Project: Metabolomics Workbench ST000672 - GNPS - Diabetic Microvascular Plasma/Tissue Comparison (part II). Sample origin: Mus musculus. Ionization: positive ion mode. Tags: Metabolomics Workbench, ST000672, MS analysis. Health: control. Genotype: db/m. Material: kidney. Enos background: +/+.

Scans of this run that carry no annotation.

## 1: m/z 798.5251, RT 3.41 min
# mass, INTENSITY
113.1340, 1
149.0239, 9
167.0338, 3
184.0730, 11
261.1505, 1
279.1583, 3
391.2831, 42
408.2979, 4
408.3282, 1
414.2675, 1
613.4750, 2
639.4960, 2
657.4692, 2
657.5134, 1
660.4240, 2
700.4536, 1
739.4229, 1
739.4503, 1
740.4885, 1
762.5069, 4
780.5198, 24
798.5215, 100

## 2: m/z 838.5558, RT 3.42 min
# mass, INTENSITY
184.0728, 10
697.5055, 1
779.4692, 1
795.4620, 1
802.5305, 1
820.5409, 11
838.5543, 100

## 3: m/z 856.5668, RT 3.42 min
# mass, INTENSITY
184.0729, 11
464.3512, 1
673.4496, 1
715.5072, 1
794.5584, 1
797.4232, 1
798.5547, 1
810.5205, 1
820.5063, 1
820.5480, 2
838.5479, 14
856.5638, 100

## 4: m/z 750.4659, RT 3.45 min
# mass, INTENSITY
184.0736, 4
360.2118, 1
391.2872, 1
512.2388, 1
567.4029, 24
591.5090, 2
609.4625, 4
672.4238, 1
672.4464, 1
672.4797, 1
691.3558, 2
691.3885, 17
691.4138, 4
692.4274, 2
692.4646, 2
732.4353, 2
732.5178, 3
750.4646, 100

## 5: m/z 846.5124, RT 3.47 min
# mass, INTENSITY
184.0724, 22
301.1782, 3
329.1721, 3
341.3030, 10
395.3163, 3
479.3698, 3
663.4962, 6
669.4686, 59
687.4785, 16
705.4921, 17
787.4717, 12
788.5286, 11
792.4767, 12
810.4872, 100
828.5060, 52

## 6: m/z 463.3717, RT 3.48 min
# mass, INTENSITY
88.1140, 1
121.1012, 1
177.0898, 5
179.0709, 3
184.0750, 5
193.0921, 1
255.1499, 1
282.0150, 2
290.2131, 2
342.0240, 2
380.1925, 2
381.2903, 4
390.3499, 1
397.3398, 11
403.2061, 1
403.3579, 3
405.2236, 3
429.3690, 14
445.3532, 5
445.3790, 11
446.1287, 3
463.3762, 100

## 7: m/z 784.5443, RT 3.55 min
# mass, INTENSITY
184.0728, 14
599.4929, 1
625.4562, 1
643.4609, 2
681.3388, 1
724.3822, 2
726.4956, 1
748.5237, 3
766.5324, 19
784.5422, 100

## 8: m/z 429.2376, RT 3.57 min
# mass, INTENSITY
184.0621, 1
184.0757, 2
184.0880, 2
185.0755, 2
397.3470, 4
429.2389, 100

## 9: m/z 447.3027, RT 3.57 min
# mass, INTENSITY
79.0530, 2
84.0773, 2
86.0976, 3
122.1034, 3
124.9980, 5
149.0242, 5
184.0739, 57
387.0332, 6
387.2470, 2
394.2344, 7
397.3372, 1
412.2563, 4
426.2724, 10
430.2564, 1
447.3037, 100

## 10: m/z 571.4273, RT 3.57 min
# mass, INTENSITY
59.0627, 2
89.0612, 5
133.0868, 7
177.1122, 8
184.0679, 2
221.1380, 3
283.1706, 1
341.3418, 4
377.8047, 3
385.3586, 3
413.2702, 12
428.2546, 3
436.7797, 4
439.3608, 3
547.3405, 1
554.3917, 4
554.4363, 3
562.9122, 33
563.4240, 5
564.3517, 1
569.5867, 1
571.4279, 100

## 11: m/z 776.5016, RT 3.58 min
# mass, INTENSITY
137.0598, 1
184.0736, 2
185.0799, 1
231.1742, 1
249.1815, 1
277.1799, 5
341.3008, 2
351.2148, 1
413.2196, 1
464.3138, 1
593.4142, 4
599.4734, 2
617.4741, 21
635.4796, 11
717.3937, 1
717.4281, 1
740.4910, 3
749.9070, 1
758.5027, 11
758.5436, 2
773.9873, 1
776.5059, 100

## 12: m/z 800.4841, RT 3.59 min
# mass, INTENSITY
149.0263, 21
150.0274, 15
167.0317, 9
184.0732, 59
391.2853, 43
392.2927, 64
393.2866, 56
409.2922, 10
413.2413, 12
617.3780, 16
617.4145, 100
641.4785, 20
659.4806, 34
741.3988, 74
741.4335, 47
741.6547, 9
742.4969, 13
756.5153, 15
764.4711, 11
782.4584, 21
782.4964, 36
782.5367, 58

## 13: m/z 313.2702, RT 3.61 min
# mass, INTENSITY
65.0411, 5
88.1132, 2
91.0549, 84
95.0883, 1
99.0899, 2
109.1010, 2
121.0297, 4
149.0237, 100
205.0874, 27
211.1010, 2
225.2188, 2
239.2401, 4
271.1601, 3
296.2016, 2

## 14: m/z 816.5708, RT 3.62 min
# mass, INTENSITY
184.0732, 49
341.3057, 5
613.4767, 5
639.4990, 9
657.5046, 18
675.5141, 21
698.4800, 2
757.3917, 2
762.5078, 4
780.5137, 19
798.5429, 100

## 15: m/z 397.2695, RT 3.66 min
# mass, INTENSITY
59.0624, 5
88.1151, 10
102.1286, 8
155.0273, 37
173.0439, 16
284.0771, 10
285.1684, 33
298.1774, 7
323.2265, 73
337.2446, 100
337.2932, 26
379.2517, 12

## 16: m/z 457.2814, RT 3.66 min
# mass, INTENSITY
85.0317, 3
121.1002, 3
155.0252, 22
173.0415, 15
285.1652, 9
285.1803, 4
323.1989, 1
323.2288, 100
337.2471, 35
397.2594, 13
397.2910, 68
422.3659, 3

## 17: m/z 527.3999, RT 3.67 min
# mass, INTENSITY
57.0711, 3
59.0617, 12
71.0897, 1
85.1072, 2
89.0577, 5
100.1168, 1
133.0868, 13
177.1127, 10
199.1245, 2
265.1676, 3
341.3516, 3
353.2138, 6
384.2264, 5
392.7434, 6
407.3287, 6
459.2694, 2
468.2892, 3
469.2900, 7
510.3685, 6
518.8893, 51
519.4037, 7
527.4029, 100

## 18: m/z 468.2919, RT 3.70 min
# mass, INTENSITY
88.1174, 1
89.0581, 2
133.0837, 2
135.1197, 1
151.0234, 1
187.0228, 4
204.0477, 4
242.0630, 2
247.2441, 2
265.2483, 2
283.1720, 10
314.1247, 2
342.1608, 1
356.1707, 1
393.3626, 1
398.2158, 2
408.3540, 6
433.3560, 3
433.4032, 5
451.3574, 3
451.4073, 6
468.2943, 100

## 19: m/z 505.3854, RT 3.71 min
# mass, INTENSITY
57.0752, 2
59.0611, 1
71.0851, 1
89.0618, 3
100.1091, 1
115.0897, 3
124.0827, 1
133.0858, 13
146.0940, 1
173.1261, 2
177.1127, 9
199.1266, 4
221.1440, 2
362.2199, 2
415.2485, 4
445.2604, 6
445.2721, 2
488.3630, 7
488.3911, 1
496.8759, 46
503.3258, 4
505.3887, 100

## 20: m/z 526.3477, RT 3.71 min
# mass, INTENSITY
59.0633, 34
101.1234, 3
102.1314, 8
124.9982, 5
184.0774, 18
187.0284, 6
197.0863, 5
253.1066, 4
253.1425, 4
324.2343, 6
327.2108, 4
341.3077, 12
385.2695, 93
385.2975, 7
413.2659, 15
421.2698, 5
468.3095, 10
491.4482, 16
509.3490, 15
509.3762, 9
509.4413, 8
526.3414, 100

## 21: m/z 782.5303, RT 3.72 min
# mass, INTENSITY
184.0730, 14
313.2713, 1
381.2961, 2
382.3026, 1
597.4823, 1
599.4337, 1
623.4599, 1
641.4619, 2
641.5038, 5
723.4581, 1
724.4730, 1
764.5201, 39
782.5265, 100

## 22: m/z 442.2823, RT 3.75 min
# mass, INTENSITY
59.0648, 3
85.1033, 4
88.1123, 8
100.1136, 6
104.0589, 2
169.0876, 4
184.0782, 16
204.0458, 4
424.2704, 10
425.3421, 5
442.2847, 100

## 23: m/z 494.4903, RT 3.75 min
# mass, INTENSITY
60.0790, 2
98.9857, 2
100.1144, 10
102.1293, 12
103.0864, 2
103.1331, 3
104.1150, 3
184.0751, 4
198.0492, 4
322.3478, 100
340.3283, 2
340.3606, 44
383.3272, 2
420.3247, 14
451.3150, 6
476.3494, 47
494.4861, 8

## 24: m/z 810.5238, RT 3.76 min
# mass, INTENSITY
184.0725, 3
313.2748, 1
625.4763, 1
627.4587, 18
651.4772, 1
669.4716, 1
751.4495, 17
767.4465, 1
792.4665, 1
792.4990, 2
792.5422, 1
807.9196, 1
810.5219, 100

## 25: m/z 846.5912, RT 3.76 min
# mass, INTENSITY
184.0724, 44
341.3068, 3
479.3791, 3
620.3887, 4
643.5229, 3
663.5024, 9
669.4667, 6
680.4093, 2
686.4413, 10
702.4552, 3
705.4971, 6
711.4680, 3
786.5209, 7
787.4633, 6
787.4929, 11
788.5406, 100
810.4829, 3
810.5095, 3
812.5378, 2
828.5454, 48
829.5233, 3

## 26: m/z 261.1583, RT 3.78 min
# mass, INTENSITY
54.9923, 5
88.1143, 3
98.9759, 100
99.9794, 30
139.0065, 5
140.0032, 30
140.9845, 3
140.9989, 5
141.0388, 10
158.9974, 18
159.0314, 23
159.9982, 9
160.0338, 18
178.1028, 3
183.1197, 3
189.0991, 4
200.0624, 20
201.0265, 5
201.0649, 15
201.0968, 11
219.0894, 10
220.0589, 6

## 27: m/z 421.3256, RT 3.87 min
# mass, INTENSITY
59.0639, 2
88.1193, 2
124.9963, 1
143.1542, 4
154.9349, 2
184.0562, 1
198.9577, 5
257.0000, 14
301.0001, 1
326.0336, 2
421.3248, 100

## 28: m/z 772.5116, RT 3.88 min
# mass, INTENSITY
184.0726, 5
265.1865, 1
293.2126, 1
301.2141, 1
313.2727, 5
491.3651, 1
531.3950, 1
531.4138, 1
595.4692, 1
611.5355, 1
613.4799, 37
631.4899, 13
640.4022, 1
654.4180, 1
693.4434, 1
714.4948, 2
736.4847, 7
738.5023, 1
754.4982, 37
755.5904, 1
770.0508, 1
772.5107, 100

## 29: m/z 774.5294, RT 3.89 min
# mass, INTENSITY
184.0748, 25
591.4385, 59
605.4789, 4
614.4944, 5
615.4922, 37
632.5040, 5
633.4525, 7
633.4985, 9
633.5194, 4
715.4296, 100
738.5090, 13
740.5185, 14
756.5143, 44

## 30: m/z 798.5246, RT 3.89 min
# mass, INTENSITY
113.1326, 1
149.0227, 7
167.0336, 2
184.0724, 14
261.1507, 1
279.1580, 3
341.3073, 1
391.2833, 31
407.2412, 1
408.3126, 1
621.4788, 1
639.4907, 7
657.5064, 4
722.4533, 1
739.4897, 1
740.4950, 1
752.4828, 1
762.5006, 3
764.5193, 10
780.5135, 28
795.9846, 1
798.5250, 100

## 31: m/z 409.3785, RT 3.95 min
# mass, INTENSITY
57.0727, 2
71.0874, 4
72.0898, 1
98.0957, 1
113.1321, 3
114.1375, 2
121.0261, 1
138.1256, 3
149.0231, 100
150.0262, 49
153.1339, 1
167.0334, 14
168.0379, 8
184.0701, 1
261.1523, 1
262.1522, 3
279.1568, 5
280.1619, 10
391.2898, 2
392.2881, 70
392.3608, 1
409.3769, 45

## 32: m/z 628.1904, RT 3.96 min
# mass, INTENSITY
184.0756, 6
207.0384, 5
223.0612, 21
238.1587, 4
241.0656, 3
267.0022, 31
281.0391, 14
281.0523, 30
297.0734, 16
341.0160, 27
355.0672, 79
371.0995, 100
371.1278, 7
383.2426, 5
389.1081, 4
429.0989, 15
445.1078, 6
445.1319, 11
611.1457, 5
611.1635, 5
619.8630, 6
628.1934, 77

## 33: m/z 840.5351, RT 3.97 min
# mass, INTENSITY
184.0724, 76
185.0757, 5
681.5054, 7
699.5104, 7
738.5003, 7
781.4846, 4
782.5312, 4
804.5339, 12
822.5509, 100

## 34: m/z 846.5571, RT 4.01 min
# mass, INTENSITY
184.0735, 4
395.3123, 1
594.3755, 1
663.4919, 13
669.4710, 5
687.4849, 1
787.4848, 17
788.5436, 1
810.4885, 10
828.5422, 11
843.8575, 1
846.5573, 100

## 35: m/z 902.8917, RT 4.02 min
# mass, INTENSITY
649.2099, 2
650.2151, 1
689.2417, 3
690.2438, 2
767.2880, 6
768.2914, 7
807.3193, 4
808.3224, 5
885.3652, 54
886.3675, 100
887.3696, 3
902.8923, 2

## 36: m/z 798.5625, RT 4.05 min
# mass, INTENSITY
149.0243, 5
167.0329, 2
184.0732, 30
185.0758, 1
279.1562, 2
339.2874, 2
341.3034, 2
391.2821, 24
621.4801, 3
639.4952, 33
657.5046, 10
744.4998, 1
762.5018, 10
764.5201, 23
780.5209, 100

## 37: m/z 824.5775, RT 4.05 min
# mass, INTENSITY
184.0729, 16
639.4987, 1
665.5111, 1
788.5381, 1
806.5632, 16
821.9283, 1
824.5728, 100

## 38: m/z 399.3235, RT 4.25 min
# mass, INTENSITY
59.0629, 4
88.1144, 5
101.0972, 3
143.0085, 2
173.0980, 3
175.0154, 2
180.9856, 3
184.0719, 2
199.0731, 13
247.2442, 2
255.1799, 2
256.9632, 8
299.1610, 25
328.7636, 2
338.9636, 13
371.3208, 2
381.2249, 2
381.3114, 11
381.3333, 3
382.2270, 3
382.3637, 4
399.3250, 100

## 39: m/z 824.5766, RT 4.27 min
# mass, INTENSITY
184.0731, 14
185.0760, 1
665.5107, 1
726.5028, 1
765.4743, 1
766.5330, 2
788.5383, 1
806.5604, 16
821.9490, 1
824.5728, 100

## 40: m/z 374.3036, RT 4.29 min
# mass, INTENSITY
93.0692, 56
105.0709, 54
117.0718, 60
119.0881, 56
121.1018, 45
131.0841, 57
133.0973, 72
143.0910, 63
145.0992, 52
147.1156, 61
159.1175, 65
173.1337, 54
187.1494, 45
195.1248, 47
201.1654, 54
209.1321, 94
215.1793, 100
293.2222, 48
344.3472, 74
357.2672, 59
357.2840, 70
357.2947, 45

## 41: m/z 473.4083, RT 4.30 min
# mass, INTENSITY
59.0637, 13
88.1133, 1
301.1305, 2
301.1465, 17
400.2480, 4
413.2653, 100
414.2589, 1
415.2621, 4
464.3106, 6
473.4127, 51

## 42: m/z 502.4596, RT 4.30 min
# mass, INTENSITY
88.1140, 100
100.1127, 3
111.0952, 18
133.0832, 10
155.1104, 7
184.0708, 4
302.1991, 15
341.3350, 5
361.2823, 41
367.2327, 5
382.2701, 65
419.2118, 6
467.3554, 18
467.3749, 37
485.3523, 13
485.3865, 25

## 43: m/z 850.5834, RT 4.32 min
# mass, INTENSITY
184.0733, 11
385.2743, 4
386.2787, 4
665.5132, 6
667.4886, 2
667.5180, 1
690.4587, 1
758.5475, 1
774.5461, 1
791.4664, 2
791.4963, 2
791.5625, 1
792.5388, 1
792.5647, 2
832.4684, 1
832.5183, 4
832.5773, 4
832.6086, 1
833.5466, 1
838.5307, 1
838.5772, 1
850.5854, 100

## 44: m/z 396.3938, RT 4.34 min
# mass, INTENSITY
59.0631, 100
69.0694, 1
88.1130, 7
123.1168, 2
185.1232, 6
338.3423, 8
350.3390, 8
351.3505, 24
378.3311, 8
379.3420, 3

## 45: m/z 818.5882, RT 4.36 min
# mass, INTENSITY
184.0731, 15
635.4534, 1
659.5205, 1
677.4728, 1
718.4972, 1
759.4337, 1
759.4581, 1
800.5753, 22
818.5822, 100

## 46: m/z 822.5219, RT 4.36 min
# mass, INTENSITY
184.0733, 30
185.0742, 1
804.5500, 100
819.9341, 1

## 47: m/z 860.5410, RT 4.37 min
# mass, INTENSITY
184.0739, 2
361.2726, 2
385.2718, 2
631.4323, 4
659.4651, 2
673.3732, 1
677.4714, 9
755.4263, 7
783.4467, 1
801.4578, 18
802.5031, 1
808.5335, 1
814.4922, 13
814.5518, 1
842.4952, 1
842.5617, 1
843.5153, 2
860.5366, 100

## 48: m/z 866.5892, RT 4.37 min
# mass, INTENSITY
184.0727, 12
385.2643, 1
524.3737, 1
683.4962, 1
778.5284, 1
779.4967, 1
830.5747, 1
848.4847, 1
848.5717, 18
863.8299, 1
866.5844, 100

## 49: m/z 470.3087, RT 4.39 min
# mass, INTENSITY
81.0682, 3
100.1133, 10
151.0211, 2
153.1271, 2
184.0432, 5
264.2868, 6
365.3284, 2
410.3719, 6
453.3498, 6
453.4008, 6
470.3116, 100

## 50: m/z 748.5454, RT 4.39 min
# mass, INTENSITY
184.0732, 13
313.2701, 1
341.0956, 1
358.2825, 2
359.2246, 2
492.2953, 1
507.3887, 1
507.4003, 3
573.4833, 10
589.4805, 2
589.5072, 2
590.3862, 1
630.3904, 1
630.4178, 4
688.4143, 1
690.4335, 1
714.4728, 1
714.5146, 4
730.4370, 1
730.4978, 2
730.5240, 3
748.5435, 100

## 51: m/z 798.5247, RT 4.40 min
# mass, INTENSITY
149.0237, 4
167.0349, 1
184.0741, 8
279.1596, 2
339.2873, 1
341.3041, 2
391.2839, 19
408.3069, 1
477.3618, 1
519.4048, 1
532.2714, 1
615.4850, 1
621.4830, 1
639.4958, 10
657.5064, 4
722.4762, 2
739.4844, 1
762.5062, 2
764.5241, 2
780.5244, 26
781.4955, 1
798.5329, 100

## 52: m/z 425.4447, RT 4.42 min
# mass, INTENSITY
60.0838, 1
69.0745, 1
84.0848, 1
88.0771, 5
88.1139, 100
89.0613, 2
102.1270, 2
123.0766, 2
149.0220, 1
169.0872, 2
239.1471, 9
240.1512, 3
255.1323, 2
326.2956, 5
338.1731, 2
338.2029, 3
365.1911, 2
365.3040, 5
390.2806, 3
390.3252, 3
425.4437, 23

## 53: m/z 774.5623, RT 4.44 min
# mass, INTENSITY
184.0733, 19
185.0761, 1
293.2115, 1
533.4150, 1
599.5027, 1
615.4963, 1
633.5045, 7
756.5497, 52
774.5530, 100

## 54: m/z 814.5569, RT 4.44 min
# mass, INTENSITY
184.0726, 13
341.3031, 1
478.3248, 1
631.4647, 1
637.4819, 1
655.4885, 2
673.4976, 3
726.4627, 1
755.4684, 1
778.5225, 2
780.5458, 4
796.5423, 13
811.9423, 1
814.5509, 100

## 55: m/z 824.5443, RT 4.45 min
# mass, INTENSITY
184.0728, 52
185.0759, 3
547.4680, 4
665.5117, 42
683.5233, 7
788.5250, 11
806.5527, 100
821.9583, 2

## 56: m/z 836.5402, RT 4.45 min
# mass, INTENSITY
184.0726, 4
311.2396, 1
337.2729, 61
385.2728, 53
647.4758, 1
647.5002, 2
651.5414, 1
653.4601, 1
653.4794, 2
689.3774, 1
748.4463, 2
777.4610, 6
783.4745, 1
801.5041, 6
818.5280, 2
818.5694, 1
819.5066, 25
836.5375, 100

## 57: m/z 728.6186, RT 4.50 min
# mass, INTENSITY
71.0883, 1
113.1329, 3
149.0234, 31
167.0339, 9
184.0746, 1
261.1489, 4
279.1585, 11
360.3217, 1
391.2836, 100
587.4643, 2

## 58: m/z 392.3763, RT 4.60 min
# mass, INTENSITY
57.0735, 2
71.0878, 4
113.1339, 2
114.1368, 1
121.0290, 2
149.0237, 100
150.0270, 52
167.0342, 12
168.0376, 7
261.1494, 1
262.1517, 2
279.1604, 3
280.1630, 7

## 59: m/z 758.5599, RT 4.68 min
# mass, INTENSITY
125.0006, 1
184.0735, 16
573.4877, 8
575.4912, 1
589.4808, 1
599.5028, 6
617.4592, 4
617.5026, 8
699.4843, 1
740.5227, 11
741.4904, 1
758.5557, 100

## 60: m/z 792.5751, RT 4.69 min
# mass, INTENSITY
184.0728, 16
311.2591, 1
313.2739, 1
385.2755, 1
506.2866, 1
597.4865, 16
651.4637, 2
651.5188, 1
694.5588, 1
733.4556, 1
734.5695, 1
749.4515, 1
758.5679, 1
774.5537, 4
792.5648, 100

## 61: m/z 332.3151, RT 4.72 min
# mass, INTENSITY
88.1156, 18
91.0592, 28
92.0569, 5
95.0939, 10
98.9769, 10
100.0424, 20
100.1218, 20
105.0322, 20
149.0636, 100
150.0209, 36
212.0567, 7
223.0603, 22
241.1735, 8
315.1587, 35
315.1734, 17
315.2461, 44

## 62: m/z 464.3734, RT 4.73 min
# mass, INTENSITY
71.0881, 4
74.0983, 28
83.0953, 2
88.1153, 3
102.1287, 1
184.0773, 6
207.0389, 1
275.1724, 1
363.1997, 4
419.2954, 6
419.3178, 5
423.3131, 4
429.3602, 4
447.0990, 4
447.1354, 5
447.3467, 1
447.3999, 2
464.3690, 100

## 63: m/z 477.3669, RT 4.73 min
# mass, INTENSITY
59.0631, 34
86.0952, 5
459.3688, 4
459.4126, 1
477.3612, 100
